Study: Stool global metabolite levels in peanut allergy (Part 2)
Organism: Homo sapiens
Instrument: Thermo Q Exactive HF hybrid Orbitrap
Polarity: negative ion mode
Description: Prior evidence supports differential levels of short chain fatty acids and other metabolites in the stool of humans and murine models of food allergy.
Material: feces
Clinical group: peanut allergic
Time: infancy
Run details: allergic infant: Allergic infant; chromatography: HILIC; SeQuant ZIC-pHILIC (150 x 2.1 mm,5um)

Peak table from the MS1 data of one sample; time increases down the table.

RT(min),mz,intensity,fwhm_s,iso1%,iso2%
21.40,94.992,1.2e5,41,-,-
21.47,101.060,6.5e4,16,-,-
21.47,117.018,6.2e4,23,-,-
21.49,89.038,1.8e5,18,-,-
21.49,157.123,1.3e5,36,-,-
21.49,101.023,8.0e4,34,-,-
21.51,140.965,1.1e5,54,-,-
21.51,134.960,8.3e4,17,-,-
21.53,94.992,1.3e5,10,-,-
21.60,74.993,2.9e5,142,-,-
21.60,124.040,4.9e4,5,-,-
21.62,89.008,1.8e5,12,-,-
21.64,121.029,1.1e5,18,-,-
21.66,91.039,7.1e4,45,-,-
21.66,101.060,4.7e4,6,-,-
21.68,115.039,4.7e4,9,-,-
21.71,89.039,1.8e5,12,-,-
21.71,180.958,8.3e4,112,-,-
21.71,124.040,4.8e4,6,-,-
21.75,89.008,1.7e5,6,-,-
21.75,95.979,5.6e4,27,-,-
21.75,101.060,5.5e4,6,-,-
21.79,145.050,5.6e4,60,-,-
21.86,89.009,1.5e5,9,-,-
21.88,117.018,6.2e4,50,-,-
21.94,91.039,7.8e4,17,-,-
21.97,101.023,9.3e4,92,-,-
21.99,156.943,2.0e5,104,-,-
21.99,89.008,1.8e5,9,-,-
21.99,134.960,9.8e4,25,-,-
22.01,101.060,5.8e4,21,-,-
22.03,89.038,1.7e5,12,-,-
22.03,89.009,8.5e4,8,-,-
22.16,89.008,1.6e5,7,-,-
22.16,131.071,6.4e4,13,-,-
22.16,145.050,5.8e4,104,-,-
22.19,124.040,5.3e4,16,-,-
22.21,89.009,1.5e5,10,-,-
22.23,101.060,5.0e4,13,-,-
22.34,93.000,6.7e4,218,-,-
22.36,101.060,4.7e4,18,-,-
22.40,89.038,1.8e5,5,-,-
22.40,89.009,6.7e4,7,-,-
22.42,91.039,6.9e4,20,-,-
22.53,89.039,1.8e5,7,-,-
22.55,89.008,1.6e5,9,-,-
22.60,89.008,1.7e5,9,-,-
22.62,89.039,1.6e5,14,-,-
22.62,117.018,5.3e4,10,-,-
22.64,184.967,6.2e4,111,-,-
22.66,89.008,1.8e5,9,-,-
22.73,89.009,1.4e5,6,-,-
22.75,140.965,1.2e5,69,10,-
22.77,89.039,1.6e5,6,-,-
22.77,121.029,1.4e5,68,-,-
22.79,89.008,1.7e5,6,-,-
22.79,101.060,5.3e4,29,-,-
22.83,89.038,1.5e5,5,-,-
22.83,95.979,6.5e4,117,-,-
22.88,117.019,6.0e4,19,-,-
22.90,89.038,1.8e5,13,-,-
22.92,122.967,1.2e5,115,-,-
22.94,89.009,1.6e5,10,-,-
22.96,101.060,6.1e4,15,-,-
22.98,115.076,8.9e4,127,-,-
23.01,89.008,1.7e5,8,4,-
23.01,130.087,1.3e5,265,-,-
23.05,140.965,1.2e5,70,-,-
23.07,89.008,1.5e5,9,4,-
23.18,117.018,5.9e4,56,-,-
23.20,89.008,1.7e5,11,-,-
23.25,101.060,5.3e4,17,-,-
23.29,89.008,1.8e5,14,-,-
23.31,101.023,9.2e4,21,-,-
23.31,91.039,7.6e4,78,-,-
23.36,131.071,6.4e4,9,-,-
23.40,89.039,1.7e5,10,-,-
23.44,134.960,9.8e4,99,-,-
23.49,89.038,1.6e5,5,-,-
23.51,180.958,8.0e4,256,-,-
23.53,89.009,1.4e5,12,-,-
23.53,124.040,5.1e4,44,-,-
23.59,89.008,1.7e5,9,-,-
23.59,161.045,1.4e5,41,-,-
23.61,89.038,1.6e5,8,5,20
23.61,101.023,7.4e4,17,-,-
23.68,89.039,1.8e5,9,4,19
23.68,89.008,1.2e5,7,-,-
23.72,115.076,8.2e4,10,-,-
23.75,89.009,6.4e4,8,-,-
23.79,89.039,1.5e5,5,-,-
23.81,89.038,1.6e5,5,-,-
23.90,101.060,6.5e4,39,-,-
23.92,95.979,6.1e4,27,-,-
23.94,222.915,1.2e5,405,-,-
23.94,117.019,5.9e4,40,-,-
23.94,247.912,5.1e4,278,-,-
23.96,93.000,9.2e4,196,-,-
23.96,129.055,4.8e4,28,-,-
24.00,89.038,1.3e5,6,-,-
